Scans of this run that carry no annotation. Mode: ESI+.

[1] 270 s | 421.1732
M/Z,relative abundance
81.0749,25
93.0750,35
95.0916,22
99.0874,22
107.0924,20
109.1087,67
121.1076,25
125.1049,31
133.1094,41
139.1210,25
149.1411,64
151.1218,39
155.1168,32
159.1283,24
161.1443,22
173.1273,39
181.0006,22
195.1503,33
227.1402,35
229.1575,89
247.0985,21
269.1911,122
277.2326,54
287.1353,23
333.1169,20
419.2249,54
419.2661,137
421.1732,999

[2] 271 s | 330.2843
M/Z,relative abundance
105.0405,301
149.0692,999
150.0729,71
158.1643,493

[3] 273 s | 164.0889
M/Z,relative abundance
77.0441,208
95.0553,319
105.0413,999
106.0453,74

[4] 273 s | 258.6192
M/Z,relative abundance
77.0446,40
95.0552,41
105.0402,999
106.0437,95
161.0018,95
163.0855,374
164.0898,46
179.0133,227
197.0247,354
198.0287,40
215.0362,545
216.0408,54

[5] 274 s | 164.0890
M/Z,relative abundance
77.0442,219
95.0549,282
105.0411,999
106.0453,69

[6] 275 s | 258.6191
M/Z,relative abundance
95.0551,57
105.0403,999
106.0435,93
161.0003,45
163.0858,358
164.0881,41
179.0137,105
197.0237,264
215.0353,331

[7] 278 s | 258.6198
M/Z,relative abundance
95.0547,45
105.0405,847
106.0440,74
161.0014,161
163.0858,314
179.0135,350
191.0720,51
197.0250,711
198.0290,61
215.0366,999
216.0398,89
233.0488,60

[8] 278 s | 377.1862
M/Z,relative abundance
105.0403,243
145.0794,103
154.0859,40
161.0016,96
179.0134,214
191.0715,87
197.0248,391
197.0961,229
198.0291,40
206.1010,114
209.0816,130
215.0365,748
216.0400,55
233.0480,45
255.0689,44
258.1180,999
259.1187,67
277.0927,101
295.1043,513
296.1097,73
313.1157,299
314.1223,41

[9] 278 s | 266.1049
M/Z,relative abundance
77.0442,65
95.0566,74
105.0412,559
106.0449,55
123.0506,67
130.9891,109
132.9837,97
146.9819,50
149.0003,132
150.9941,999
151.9932,73
163.0841,75
164.9935,53
167.0117,64
169.0047,532
187.0186,49
191.0288,78
192.0260,53
194.9874,118
200.9980,85
207.0445,41
209.0406,262
212.9978,276
213.9969,42
231.0103,108
235.0214,67
253.0330,324

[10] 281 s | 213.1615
M/Z,relative abundance
67.0595,99
77.0435,125
79.0603,332
81.0751,731
83.0916,64
91.0593,517
93.0761,388
95.0546,146
95.0914,207
96.0963,60
97.0706,153
105.0412,999
105.0768,164
106.0436,92
107.0918,297
108.0940,77
109.1081,74
117.0771,155
119.0926,114
121.1071,77
131.0928,268
132.0949,52
133.1088,96
135.0884,58
135.1255,171
149.0689,336
149.1411,88
159.1263,110

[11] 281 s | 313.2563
M/Z,relative abundance
79.0596,51
81.0752,98
83.0910,61
91.0601,60
93.0761,95
95.0913,82
97.0708,44
105.0402,367
105.0767,64
107.0922,68
109.1082,126
119.0928,69
121.1084,63
123.1239,57
133.1102,82
135.1254,49
139.1204,40
147.1268,106
149.0688,999
149.1414,85
150.0723,58
151.1213,57
155.1159,58
165.1381,84
173.1277,42
195.1503,45
277.2335,65

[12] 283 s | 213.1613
M/Z,relative abundance
65.0445,45
67.0608,85
77.0424,70
79.0594,296
81.0753,344
83.0556,58
91.0589,288
93.0759,290
95.0546,182
95.0920,160
97.0706,106
105.0408,999
105.0753,144
106.0452,110
107.0920,133
117.0753,71
131.0943,182
133.1078,88
135.1247,114
146.9820,43
149.0691,299
149.1418,59
157.1071,52
159.1252,58
165.0117,51

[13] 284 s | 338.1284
M/Z,relative abundance
81.0748,237
105.0393,654
107.0895,292
109.1083,483
147.1253,223
163.0844,276
169.0073,403
169.1124,259
197.0213,304
215.0364,569
229.0878,237
247.0970,450
251.1152,254
336.2737,337
338.1282,999

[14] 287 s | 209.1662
M/Z,relative abundance
95.0556,148
105.0407,999
106.0516,42
149.0676,443
169.0851,126
193.0874,112

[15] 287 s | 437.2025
M/Z,relative abundance
133.1093,47
175.1221,141
235.1478,275
236.1501,52
317.1554,67
377.1815,199
378.1829,47
435.1875,999
435.2968,203
437.1995,116

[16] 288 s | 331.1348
M/Z,relative abundance
105.0394,228
106.0428,40
149.0687,999
150.0720,122
331.1343,101

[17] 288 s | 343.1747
M/Z,relative abundance
95.0899,56
97.0718,48
105.0398,944
123.0867,87
141.1012,56
149.0693,45
163.0851,999
164.0880,124

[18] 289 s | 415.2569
M/Z,relative abundance
83.0910,230
93.0760,49
97.1075,521
107.0914,231
111.0876,51
125.1037,999
126.1073,83
133.1080,40
135.0892,107
143.1150,81
149.0702,64
153.1004,92
165.1398,41
171.1118,292
189.1237,403
227.1416,308
261.1239,94
415.2576,228

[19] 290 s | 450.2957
M/Z,relative abundance
83.0911,61
97.1074,192
107.0933,114
109.1076,68
125.1030,573
135.0870,83
153.0988,81
171.1117,304
189.1226,491
190.1298,44
227.1423,781
228.1452,144
245.0840,54
245.1529,999
246.1572,106
263.0995,56
267.1366,44
301.1126,45
397.2450,103
415.2582,179
447.2945,74

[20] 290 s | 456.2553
M/Z,relative abundance
83.0908,70
105.0419,128
107.0917,66
125.1039,160
135.0907,51
149.0691,142
149.1051,55
155.1149,47
157.1100,53
171.1122,87
189.1268,120
193.1346,47
197.0255,51
211.1062,660
212.1069,69
229.1026,49
231.1117,54
245.0793,61
245.1537,378
247.1131,52
261.1252,84
267.1363,559
268.1398,151
285.1391,61
453.2378,109
453.2737,95
454.3130,49
456.2549,999

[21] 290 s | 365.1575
M/Z,relative abundance
91.0593,55
97.0699,65
105.0396,83
107.0931,73
109.0701,66
123.0865,55
133.1073,116
135.1232,60
149.0678,87
151.1212,90
155.1180,73
161.1073,69
163.1198,58
193.0948,55
197.0242,75
209.0857,54
211.1058,68
215.0332,195
251.1390,64
275.2142,58
295.1040,55
363.2003,83
363.2308,115
365.1570,999

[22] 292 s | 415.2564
M/Z,relative abundance
83.0911,189
97.1069,472
107.0911,250
111.0868,41
125.1035,999
126.1090,72
135.0883,123
143.1162,81
149.0674,50
153.1002,143
171.1111,345
189.1217,540
190.1269,61
193.1325,47
227.1410,619
228.1441,92
245.1514,43
397.2413,56
415.2581,324

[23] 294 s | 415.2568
M/Z,relative abundance
79.0587,52
81.0762,99
83.0903,145
93.0752,41
97.1067,650
98.1093,43
101.1033,65
107.0917,330
109.1087,41
125.1039,999
126.1085,75
135.0878,79
137.1033,57
143.1141,63
149.0687,57
151.0839,47
153.1004,83
165.1366,45
171.1125,178
172.1152,54
189.1226,453
203.1428,41
227.1394,406
228.1450,53
261.1237,59
263.0918,41
397.2477,82
415.2581,364

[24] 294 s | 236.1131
M/Z,relative abundance
77.0432,122
81.0746,74
95.0531,73
105.0395,999
105.0747,58
149.0182,108
153.0286,58
157.0250,55
159.0421,54
163.0851,208
171.0415,130
189.0526,193
201.0542,88
207.0621,56
209.0622,67
215.0364,77
215.0713,56
227.0743,198

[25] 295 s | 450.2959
M/Z,relative abundance
93.0757,75
95.0930,57
97.1078,57
107.0907,63
121.1076,57
125.1038,332
126.1065,84
149.0685,77
149.1062,63
153.0988,78
171.1116,156
189.1234,273
227.1404,999
228.1450,139
235.1117,57
241.1579,52
245.1526,478
246.1582,101
247.1568,53
263.0989,92
277.1097,57
335.2045,78
389.2221,52
397.2435,164
415.2554,164
431.2643,61
447.2639,191
448.3000,98

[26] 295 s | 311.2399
M/Z,relative abundance
79.0597,93
91.0597,83
93.0752,112
95.0552,69
95.0905,75
97.1075,66
105.0402,483
105.0749,92
107.0555,63
107.0916,135
109.0695,64
109.1082,57
119.0944,55
121.1085,140
123.0877,64
125.1037,93
131.0947,56
141.0981,63
147.1264,71
149.0682,999
149.1035,98
159.1234,57
163.1203,100
165.1380,87
193.1325,79
293.2270,116
296.2783,53
309.2252,54

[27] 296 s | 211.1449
M/Z,relative abundance
77.0449,82
79.0600,170
81.0415,87
81.0738,53
83.0538,116
91.0622,75
93.0741,60
95.0542,170
95.0917,84
105.0402,999
105.0756,91
107.0544,69
107.0954,41
131.0937,74
133.1084,42
147.1245,47
149.0684,513
150.0724,59

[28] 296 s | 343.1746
M/Z,relative abundance
95.0562,42
95.0924,53
105.0397,927
106.0433,52
107.0906,41
119.0913,46
123.0852,58
125.1035,55
139.1194,55
149.1059,47
155.0837,48
156.0902,358
157.0989,96
163.0850,999
163.1195,49
164.0892,107
193.1338,72
204.0564,47
209.1289,50
211.1456,112
277.1616,63
285.1180,52
293.2275,90

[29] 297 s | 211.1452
M/Z,relative abundance
77.0455,60
83.0540,62
91.0598,87
93.0754,45
95.0552,203
105.0407,999
105.0759,90
106.0424,106
107.0542,46
131.0923,41
149.0682,446

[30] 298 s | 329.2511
M/Z,relative abundance
81.0744,50
83.0547,60
91.0601,49
93.0751,123
95.0557,69
95.0909,103
97.1077,88
99.0859,52
105.0399,254
107.0916,101
109.1081,253
119.0908,59
121.1083,111
125.1025,97
133.1082,95
137.1033,50
139.1201,375
149.0684,999
151.1203,127
155.1154,111
157.1311,317
173.1272,127
193.1341,76
195.1486,51
211.1452,103
275.2162,70
293.2280,267
294.2318,76

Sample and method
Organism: Homo sapiens
Acquired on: maXis
Preparation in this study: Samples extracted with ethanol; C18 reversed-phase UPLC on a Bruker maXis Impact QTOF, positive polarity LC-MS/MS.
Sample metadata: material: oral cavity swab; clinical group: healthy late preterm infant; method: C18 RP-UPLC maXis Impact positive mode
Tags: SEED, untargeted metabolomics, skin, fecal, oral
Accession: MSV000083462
